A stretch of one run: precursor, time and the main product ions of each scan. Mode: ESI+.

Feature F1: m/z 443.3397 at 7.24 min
122.1076 91
135.1231 116
165.0955 136
256.9396 82
262.1658 77
293.1540 134
295.2109 82
300.2465 77
321.2066 96
338.2262 118
364.8694 78
367.2683 77
377.1009 74
443.3394 999

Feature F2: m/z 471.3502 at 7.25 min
125.0589 141
158.9626 129
179.0171 156
223.0585 129
231.0804 158
286.1698 141
321.2841 210
343.2288 129
355.9717 146
405.1597 132
410.8519 158
439.2744 185
468.3631 146
471.3484 999

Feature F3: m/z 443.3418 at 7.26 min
119.0877 126
178.1687 120
190.1668 107
209.9411 102
225.1619 120
239.1055 102
250.1770 124
261.1421 111
295.2039 109
330.1112 113
337.2099 116
357.3699 116
441.3364 122
443.3403 999

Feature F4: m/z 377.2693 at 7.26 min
123.1213 196
154.0900 174
201.9390 168
258.9245 187
260.1268 165
276.9200 212
294.9047 999
295.1962 171
297.9080 227
321.8792 165
330.9340 168
337.2126 380
338.8941 190
355.2165 221

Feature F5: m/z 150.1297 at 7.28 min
106.0648 45
117.0589 66
120.0825 305
121.0841 47
134.0983 533
135.1062 999
136.1085 132
150.1296 185

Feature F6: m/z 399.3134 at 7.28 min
147.1417 160
171.0684 197
216.9804 158
223.1120 194
288.8830 175
295.8452 166
310.8845 191
312.8492 169
318.8584 160
325.0935 172
336.9004 211
339.1836 163
348.8658 175
399.3112 999

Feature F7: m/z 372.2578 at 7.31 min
112.0757 279
123.0462 198
135.0486 999
135.0849 202
142.1276 205
197.0955 202
250.2229 380
256.8854 198
291.9081 209
300.0327 229
308.9645 198
314.1353 198
320.8837 259
372.2573 464

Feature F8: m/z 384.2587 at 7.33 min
105.0723 52
128.1063 51
131.0508 108
135.0456 999
136.0500 80
145.0693 52
157.0682 43
161.0611 127
167.1279 54
171.0821 47
173.0647 66
175.0750 48
187.0757 55
211.1126 44

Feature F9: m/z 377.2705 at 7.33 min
95.0848 367
137.0582 409
218.9137 373
234.1156 457
276.8935 409
292.9087 349
294.8989 824
299.8707 361
306.9319 523
310.9164 343
312.9201 999
329.8871 415
330.8921 397
348.8583 349

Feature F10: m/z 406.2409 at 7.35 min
139.0834 105
151.0770 999
175.1121 82
191.1082 138
192.1204 87
193.1120 87
205.1228 133
264.9574 116
280.9285 90
293.9007 82
307.9858 89
334.8651 85
337.8434 113
347.0442 92

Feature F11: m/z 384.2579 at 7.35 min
98.1067 125
99.0690 123
131.0475 227
135.0451 999
149.0588 131
151.0761 144
159.0429 142
173.0630 142
187.0815 208
188.9229 144
205.0448 127
231.9100 136
252.0914 138
311.9065 131

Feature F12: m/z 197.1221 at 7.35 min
122.9483 249
136.9417 226
138.9520 555
139.9563 284
140.9612 453
154.9460 240
156.9646 999
164.9855 271
168.9622 280
174.9763 781
179.0970 275
180.0464 289
181.9804 258
194.9132 271

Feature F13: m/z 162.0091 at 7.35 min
96.9804 562
97.9609 474
98.9958 496
101.9481 348
120.0787 496
120.0914 474
133.9838 999
134.1013 481
134.9485 525
135.1051 777
142.9854 370
145.0825 444
146.0910 414
149.1206 466

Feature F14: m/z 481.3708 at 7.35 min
187.0537 305
193.0788 291
220.9441 287
223.0793 305
237.1154 264
258.9245 398
268.0894 273
294.9319 305
319.2210 287
352.2155 347
387.8547 273
428.0927 282
461.2604 301
481.3669 999

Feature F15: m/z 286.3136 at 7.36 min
144.0010 550
146.1055 541
147.0958 697
167.0384 550
186.9041 687
212.9218 999
216.1252 596
221.9334 550
230.9352 779
232.9447 596
242.9118 550
256.8918 559
259.1199 541
269.9304 559

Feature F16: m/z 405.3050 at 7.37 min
105.0702 54
123.0815 50
149.0994 54
151.0768 999
152.0818 178
153.0812 53
175.1152 77
191.1102 146
192.1176 53
205.1230 69
219.1434 61
268.0406 61
330.8638 51
339.8804 49

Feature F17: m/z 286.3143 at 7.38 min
116.9339 532
169.1087 596
184.0986 541
197.8870 605
198.9495 605
206.8784 550
213.9161 999
217.1124 605
219.9219 586
226.9063 568
237.1216 641
244.0391 568
248.9495 632
255.9294 586

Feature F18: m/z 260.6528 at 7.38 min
123.0882 491
136.0675 355
137.0349 431
151.0777 893
160.0686 449
162.0158 355
185.1126 479
200.9295 674
213.9336 360
218.9396 408
236.9543 999
236.9837 461
250.9394 378
256.8854 384

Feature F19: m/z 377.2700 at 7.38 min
151.0737 545
173.9305 275
200.8883 289
232.9295 284
233.8842 302
250.9489 298
276.8898 999
280.9185 284
285.0061 280
286.0385 289
294.9026 697
312.9141 500
326.3974 289
355.2174 321

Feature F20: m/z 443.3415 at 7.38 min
119.0850 168
123.0462 146
135.1196 148
198.9719 185
205.1217 166
250.0512 163
286.8919 160
307.2389 194
312.1877 166
334.8760 188
344.8479 185
380.8357 140
428.8425 143
443.3373 999

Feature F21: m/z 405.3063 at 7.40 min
107.0501 185
124.0904 188
151.0786 999
152.0802 213
161.0268 219
177.1341 222
191.1086 273
231.1530 182
232.8445 173
242.9288 319
285.1813 179
341.8609 200
347.2136 188
349.3640 191

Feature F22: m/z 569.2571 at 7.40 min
111.0066 194
208.1399 194
322.8761 211
332.6581 205
377.1279 205
400.8090 191
438.3281 184
452.7997 191
454.7923 184
455.2296 198
456.8488 218
460.8091 221
485.3025 228
569.2634 999

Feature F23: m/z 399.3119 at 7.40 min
151.0834 310
175.0215 390
179.0703 331
203.1824 310
220.9324 326
244.8979 331
251.1191 315
269.9239 347
283.1964 337
297.1793 320
308.1849 363
329.8943 320
341.1870 326
399.3137 999

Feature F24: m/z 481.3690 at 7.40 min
165.0903 308
166.0994 287
191.1009 340
201.0886 271
208.9503 324
217.1593 356
241.1903 276
293.2664 282
398.3028 340
421.3050 308
452.3679 292
465.3402 282
479.3317 308
481.3671 999

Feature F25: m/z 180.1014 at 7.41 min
95.0867 340
97.9688 340
109.1005 483
116.9317 379
117.0738 372
119.0155 340
132.0283 346
134.9417 477
138.0900 366
140.0876 477
140.9596 999
144.9602 385
168.1035 405
176.9824 627

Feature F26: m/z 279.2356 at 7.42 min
91.0540 413
93.0714 413
95.0868 999
105.0682 679
107.0896 533
109.1036 853
110.1089 446
111.1199 440
119.0872 673
135.1196 466
149.0769 453
162.1070 440
168.9276 653
221.9215 480

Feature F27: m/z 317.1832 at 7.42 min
109.0984 473
110.9776 307
123.1191 313
123.9840 212
140.0144 304
151.0737 219
164.0283 310
209.1518 229
217.0567 268
249.1098 212
249.9568 242
277.1155 300
279.1290 359
317.1830 999

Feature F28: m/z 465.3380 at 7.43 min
123.0793 500
128.0477 416
153.0271 483
223.0050 458
312.8738 425
317.1831 999
329.2115 425
340.2401 441
350.2462 491
388.8979 433
426.1596 466
463.3075 616
463.3573 932
465.3427 866

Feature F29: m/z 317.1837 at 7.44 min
97.9727 455
110.9775 429
151.0076 253
152.9508 253
153.0235 377
167.0884 268
168.0674 276
169.0570 253
203.0731 324
214.0937 298
229.0669 280
233.8964 276
237.0848 261
317.1806 999

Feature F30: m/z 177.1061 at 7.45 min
105.0708 430
110.0609 415
115.0584 546
121.1068 446
123.0683 446
131.0825 999
135.0479 492
141.0383 407
145.1064 438
147.1151 407
149.0909 415
160.1038 461
170.9642 522
175.1268 484

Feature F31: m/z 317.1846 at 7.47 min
95.0867 526
114.1380 493
125.1346 393
128.9902 433
133.0318 533
183.0712 393
220.1404 426
227.1792 440
267.1677 966
273.1410 440
285.1714 999
303.1906 786
304.1938 453
317.1889 440

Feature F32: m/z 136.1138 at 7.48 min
93.0714 54
105.0437 241
105.0621 373
106.0691 373
117.0652 307
118.0686 385
120.0834 734
121.0889 999

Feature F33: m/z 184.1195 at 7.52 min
97.9688 291
97.9924 312
101.9502 999
104.0629 368
114.9602 381
115.9632 284
128.9863 395
130.9762 361
133.9815 409
140.9631 381
142.9830 416
143.9795 416
164.9216 444
178.9079 326

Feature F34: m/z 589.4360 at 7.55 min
210.1315 255
211.0933 250
227.2572 264
237.1369 317
294.2693 255
313.2612 250
322.8654 269
324.1970 269
381.2008 317
405.0115 293
482.7979 279
541.2822 250
551.3203 250
589.4325 999

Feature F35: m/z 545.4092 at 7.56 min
123.1103 152
146.0309 155
214.9303 155
215.1842 149
285.1775 169
353.2621 152
369.9927 149
397.4810 208
436.1932 163
462.3398 191
469.2594 175
497.2964 166
506.9468 166
545.4100 999

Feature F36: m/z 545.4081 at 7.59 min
119.0937 340
150.1236 298
172.1242 319
233.2394 446
401.8496 292
428.3316 298
438.1406 308
443.1454 324
456.3683 287
461.3604 308
469.3802 308
485.7936 319
502.3419 494
545.4073 999

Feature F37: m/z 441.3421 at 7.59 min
107.0902 415
109.1031 676
126.0714 379
136.9348 353
150.1415 625
161.1315 379
189.1634 999
191.1820 435
203.1807 789
205.1248 343
205.1996 712
216.1457 369
229.2025 451
255.2167 733

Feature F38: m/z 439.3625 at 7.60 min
96.0888 145
109.1041 233
121.1006 195
123.1195 145
133.1015 301
135.1191 188
147.1194 274
149.1320 290
161.1349 194
189.1647 390
191.1816 354
203.1830 999
215.1853 149
247.1713 154

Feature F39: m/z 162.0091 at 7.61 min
99.9863 517
104.0527 412
107.0687 526
116.9326 859
118.0665 500
120.0830 508
133.9818 561
134.0965 999
134.9439 535
135.1034 815
138.9566 526
139.0270 403
146.0865 973
148.1157 885

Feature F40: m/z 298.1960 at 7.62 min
141.1302 397
174.9399 496
179.0757 397
207.1218 522
218.1252 384
218.1546 423
224.1268 496
230.9312 999
251.9587 364
254.2574 370
256.2636 728
266.1703 450
273.1476 450
281.9000 417

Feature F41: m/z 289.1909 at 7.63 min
111.0381 616
148.1235 579
149.0963 541
155.0946 556
166.0943 556
184.1229 623
187.1300 526
191.1823 714
196.1355 533
226.1701 789
231.1379 511
235.1711 729
238.1371 533
248.1649 999

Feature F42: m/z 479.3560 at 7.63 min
111.0821 322
191.1479 305
205.1987 406
223.1774 339
223.9987 356
342.8330 310
357.1329 469
395.2582 310
396.2995 350
409.1513 339
438.7740 418
457.2658 395
477.3515 435
479.3564 999

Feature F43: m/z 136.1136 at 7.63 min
103.0543 199
106.0661 240
110.1110 138
117.0566 275
120.0817 581
121.0882 938
122.0932 275
123.0595 138
134.0993 999
136.1110 443

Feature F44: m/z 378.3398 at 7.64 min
113.0583 177
226.1245 195
244.1759 222
251.1318 168
258.8861 171
274.9002 186
293.1822 993
311.1924 999
312.1950 545
315.1167 180
320.8659 171
323.8925 180
329.2025 853
330.2125 292

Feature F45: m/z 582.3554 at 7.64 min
160.0333 421
307.1643 651
411.5016 414
465.9242 493
487.9410 421
495.3170 868
498.3402 434
501.3293 532
513.3336 999
531.3365 894
533.3582 473
551.3810 427
559.3346 532
579.3742 414

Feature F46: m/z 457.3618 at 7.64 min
98.9744 260
163.1534 439
191.1798 276
203.1860 325
229.0759 244
295.2021 455
331.2331 414
331.9870 248
332.2263 305
339.2203 276
354.8574 264
395.3571 296
411.3697 491
457.3558 999

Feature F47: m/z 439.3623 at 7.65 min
95.0886 247
109.1030 262
121.1029 407
133.1023 282
135.1196 700
147.1178 233
149.1332 343
163.1446 216
189.1696 594
190.1688 285
191.1836 326
203.1815 999
205.1956 573
215.1815 253

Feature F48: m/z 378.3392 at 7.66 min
107.0460 230
113.0618 394
142.0303 248
197.1122 233
228.9284 226
293.1809 999
294.1837 230
294.9049 376
299.0373 255
311.1981 988
321.1298 248
329.2068 576
368.8719 244
378.3442 598

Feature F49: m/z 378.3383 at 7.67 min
112.0259 211
222.9069 244
230.9261 226
234.9355 333
257.1215 252
274.9068 207
278.8841 204
290.8972 252
293.1849 429
297.2023 222
304.2184 237
311.1968 999
317.2152 218
329.2064 407

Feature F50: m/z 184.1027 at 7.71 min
97.9674 943
116.9361 555
116.9769 999
119.0872 453
126.9690 462
140.9603 453
145.9515 518
154.9732 675
156.9790 490
161.9601 592
162.9798 555
164.9216 490
177.9821 527
182.2025 647

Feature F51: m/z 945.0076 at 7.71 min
90.9733 724
379.2760 757
398.1519 844
595.3436 689
605.5700 999
632.7755 912
644.0240 706
653.6813 878
750.8325 809
808.5668 689
810.7810 861
823.3188 964
910.6691 981
945.0015 844

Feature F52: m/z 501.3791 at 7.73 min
121.1090 220
125.1057 210
159.9729 249
215.0762 206
219.0668 199
252.2084 238
269.9141 235
302.1288 210
322.8761 195
392.8641 199
415.1933 199
433.2246 331
493.2704 217
501.3816 999

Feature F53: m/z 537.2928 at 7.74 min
233.2242 17
281.1795 20
287.2144 22
293.1797 24
329.2043 19
377.1704 21
437.2737 42
480.3791 24
508.2425 28
509.2971 224
510.3026 100
511.3028 21
522.2681 19
537.2917 999

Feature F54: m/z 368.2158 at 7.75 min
97.0608 187
129.0406 207
165.0903 217
237.1063 200
239.9340 207
281.1802 999
299.1943 822
311.1969 194
317.2047 721
319.2139 194
320.2530 261
320.9016 264
321.2189 194
338.2393 197

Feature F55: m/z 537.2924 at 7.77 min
244.0702 19
435.2583 22
436.2535 23
437.2792 39
438.2758 27
449.2424 29
464.2704 28
508.2434 30
509.2960 293
510.3023 49
511.3008 36
521.2589 24
522.2704 26
537.2917 999

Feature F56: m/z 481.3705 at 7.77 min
166.0994 248
198.9747 225
205.1987 282
297.1337 198
311.1688 202
317.2065 210
321.2011 214
337.2000 240
345.2472 202
399.3481 236
439.1451 359
451.3583 240
479.3190 206
481.3718 999

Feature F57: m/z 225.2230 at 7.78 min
101.9517 999
124.9543 470
126.0557 411
131.0013 361
136.9441 462
158.9701 369
160.9334 386
164.8986 395
179.9476 604
185.1072 554
192.9599 504
203.1541 529
210.1228 369
217.0772 445

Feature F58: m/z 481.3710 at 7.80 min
164.9395 274
215.1491 279
230.9322 279
242.0534 372
255.0854 284
290.8856 274
292.1360 284
317.2010 309
321.2296 289
345.2371 680
346.2560 279
391.8707 284
426.9858 304
481.3684 999

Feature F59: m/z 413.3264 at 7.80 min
186.9150 289
195.1139 400
213.1658 300
234.0699 305
265.1453 322
279.1168 350
313.2129 439
327.2285 389
331.2119 433
340.8717 328
344.8516 300
345.2497 749
371.8817 339
413.3291 999

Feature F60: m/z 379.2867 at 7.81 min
95.0848 344
182.0951 263
253.1004 198
259.8765 191
281.0853 211
281.1964 217
294.1873 221
294.9168 435
298.2325 204
306.8971 227
319.2005 999
337.2072 457
338.2155 224
339.2130 204

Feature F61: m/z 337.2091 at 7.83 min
112.9938 245
117.0351 268
140.0356 272
145.0225 303
149.1304 281
235.1063 250
252.1546 259
267.1908 308
281.1892 294
303.1675 312
310.9161 245
319.1963 999
320.2010 384
337.2044 923

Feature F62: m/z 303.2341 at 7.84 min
98.9760 495
107.0851 546
119.0177 764
159.1207 512
164.1711 512
181.0572 487
187.1164 520
196.0993 571
200.9108 562
205.0847 999
247.0954 546
281.1828 890
283.1679 504
299.1935 588

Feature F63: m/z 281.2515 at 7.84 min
95.0869 505
97.0663 458
97.1015 555
105.0714 564
107.0851 991
109.1030 764
119.0862 776
121.1041 474
123.1190 497
133.1031 999
135.1197 477
137.0967 452
147.1145 586
149.1337 483

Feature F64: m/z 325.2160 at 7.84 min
121.1002 570
161.1329 389
190.9828 422
191.1589 402
219.0963 463
226.1754 409
226.9123 483
262.9430 476
263.1399 429
281.1820 999
299.1960 865
317.2015 744
321.1904 389
323.2093 476

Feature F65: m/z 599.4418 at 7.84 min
319.1988 704
320.2012 154
337.2093 999
338.2120 247
355.2189 66

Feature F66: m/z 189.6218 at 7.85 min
93.0676 356
95.0858 292
97.9688 321
105.0764 292
110.9794 263
119.0177 275
122.9579 298
130.0645 298
134.0944 333
141.0950 397
149.1224 999
150.1017 356
150.1212 321
171.0319 315

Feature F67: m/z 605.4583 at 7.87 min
257.2556 64
299.1864 80
301.1403 54
304.2609 97
317.2072 99
319.1966 216
320.2020 71
325.1760 54
325.2159 999
326.2191 186
337.2096 245
337.2767 52
338.2044 76
358.2433 52

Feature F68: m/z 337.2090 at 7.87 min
105.0029 513
109.1025 557
115.9803 530
147.0862 530
167.0079 557
174.9899 557
186.9939 592
189.0159 893
229.9443 583
291.8911 725
299.1956 999
319.1981 513
320.2032 858
337.2079 742

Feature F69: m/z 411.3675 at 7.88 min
109.1004 881
121.1043 659
123.1172 561
133.1027 999
135.1181 542
147.1168 722
149.1353 454
161.1356 824
173.1324 460
175.1527 484
189.1662 487
201.1642 602
215.1802 495
229.2000 586

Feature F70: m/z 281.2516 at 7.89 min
91.0739 461
95.0839 495
105.0671 495
109.1025 589
111.0821 452
119.0829 538
121.1067 470
123.1169 495
147.1194 538
161.1331 999
190.0818 512
215.1053 470
216.0960 478
256.9205 461

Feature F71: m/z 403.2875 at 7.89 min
123.0838 285
125.0233 281
142.0208 221
171.1424 234
306.9389 260
319.1962 999
321.2359 225
322.2327 290
322.9119 234
336.2322 221
337.2100 956
341.2503 234
355.2116 372
360.9001 212

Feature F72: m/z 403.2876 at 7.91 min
115.0520 74
120.0905 93
148.1283 71
175.0768 74
186.0996 74
188.1496 78
226.1335 81
232.9325 91
299.1922 87
319.1985 872
321.2296 81
337.2097 999
337.2604 100
338.2064 191

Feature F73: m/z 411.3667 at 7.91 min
105.0750 555
107.0853 958
109.1016 999
119.0867 754
133.1039 671
135.1184 481
161.1339 786
175.1491 527
176.1581 476
177.1656 472
191.1839 583
203.1823 444
215.1823 745
326.2140 453

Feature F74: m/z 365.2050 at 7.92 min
147.0548 116
183.0605 86
196.0491 86
209.1259 87
230.9291 103
255.0991 92
282.8799 90
284.9557 96
299.1956 83
309.1990 92
319.1994 999
320.2061 158
331.0665 114
337.2095 958

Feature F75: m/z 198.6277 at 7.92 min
109.0997 439
123.1157 395
133.0984 458
138.9512 649
140.9601 999
153.9640 433
156.9635 827
158.9737 763
169.0156 375
169.0751 375
174.9765 776
175.1505 439
176.9817 916
189.1719 465

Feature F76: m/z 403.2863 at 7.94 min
124.0173 141
142.0274 207
165.0929 123
303.2160 146
305.2537 137
319.1979 703
320.2067 148
321.2296 126
337.2094 999
339.2396 130
355.2165 392
356.2384 119
359.2610 119
365.1774 148

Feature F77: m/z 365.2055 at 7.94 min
109.1005 72
127.0117 84
128.9863 74
214.0908 78
254.1146 72
268.1274 86
319.1992 999
320.2030 141
321.1972 156
337.1705 115
337.2084 677
338.2133 161
345.1473 90
355.2218 75

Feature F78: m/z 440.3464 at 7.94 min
153.1305 460
229.9835 446
231.2165 460
245.1939 432
268.1676 418
275.1742 397
319.1992 999
325.2145 411
331.2766 517
337.2052 751
355.1236 404
357.2533 425
384.0231 503
415.1898 425

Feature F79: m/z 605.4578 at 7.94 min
135.1219 79
163.1476 82
167.1115 74
226.9543 70
239.0901 74
277.1387 70
295.2089 70
303.1737 84
313.0463 84
319.1949 86
324.1873 82
325.2143 999
326.2169 277
337.2090 124

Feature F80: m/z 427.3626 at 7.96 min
109.1053 297
119.0865 253
145.1060 261
151.0797 377
165.0924 999
166.0968 333
173.1295 345
176.1607 265
180.9555 257
191.1011 293
227.1762 425
229.1947 277
335.9914 265
337.2072 349

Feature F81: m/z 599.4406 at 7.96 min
96.0810 220
112.0365 256
123.0418 228
158.9601 279
287.1368 228
315.0496 220
319.1960 999
324.9048 224
337.2110 846
341.2135 311
356.2271 220
384.8972 256
422.0652 236
529.3183 236

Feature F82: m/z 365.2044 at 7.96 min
94.9684 120
139.0012 123
149.1060 145
172.0720 129
176.9647 127
179.0517 134
212.9276 129
296.8799 191
313.1661 129
319.1968 999
320.2019 161
337.2086 618
338.2147 193
341.2378 141

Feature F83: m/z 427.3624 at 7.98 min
121.1040 399
135.1197 408
147.1160 481
159.1177 999
163.1494 417
165.0956 458
175.1497 976
176.1592 431
189.1684 729
191.1066 445
193.1618 449
201.1656 669
213.1618 426
215.1838 632

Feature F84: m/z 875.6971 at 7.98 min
449.3457 999
450.3477 274
451.3471 59
467.3542 664
468.2959 42
468.3575 215
469.3692 45
485.3501 44
490.3615 49
553.1770 44
645.1003 46
698.8198 42
792.0259 47
815.0367 40

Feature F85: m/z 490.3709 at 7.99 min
220.9417 301
222.9099 341
240.9184 296
288.9279 301
312.8827 306
319.2091 601
342.8404 311
363.8741 352
400.8528 296
433.1187 341
449.3447 999
450.3498 907
465.3144 341
467.3615 418

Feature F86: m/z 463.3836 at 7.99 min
133.1076 298
135.0502 224
149.0989 249
163.1171 416
165.0939 999
166.0961 444
173.1021 269
177.0897 371
178.0890 232
205.1246 298
219.1441 281
321.2653 228
326.2176 363
441.1827 326

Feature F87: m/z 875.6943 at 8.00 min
158.9636 54
184.0797 53
436.1599 56
449.3414 999
450.3444 274
451.3474 62
467.3548 506
468.3546 200
486.3816 47
616.7383 55
643.7362 56
718.7199 53
749.3118 42
819.6454 44

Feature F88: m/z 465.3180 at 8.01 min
123.1213 294
163.1120 576
165.0944 999
173.1309 329
231.1439 311
294.9046 282
321.2011 300
342.8956 317
352.8994 341
354.8724 294
399.2128 341
427.8580 400
460.1899 329
463.3268 288

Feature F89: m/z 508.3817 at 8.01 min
161.1354 392
165.1645 377
214.9215 385
317.2612 414
324.8854 385
339.2203 437
361.6982 481
378.8536 481
402.8596 400
410.4970 533
420.9701 429
428.8425 392
449.3442 999
466.1691 392

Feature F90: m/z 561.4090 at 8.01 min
119.0915 556
124.0838 451
135.0557 516
136.0758 717
251.0813 548
259.9535 451
288.9184 999
339.1360 435
373.2845 580
418.8576 540
438.8449 508
468.3459 459
472.8315 548
559.4302 878

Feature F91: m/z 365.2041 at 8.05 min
149.0234 530
186.9289 443
192.1701 478
228.9645 608
237.1154 513
267.1258 426
300.8867 487
313.0499 582
318.1410 443
318.8869 434
319.1957 643
320.2019 695
337.2090 999
337.9971 513
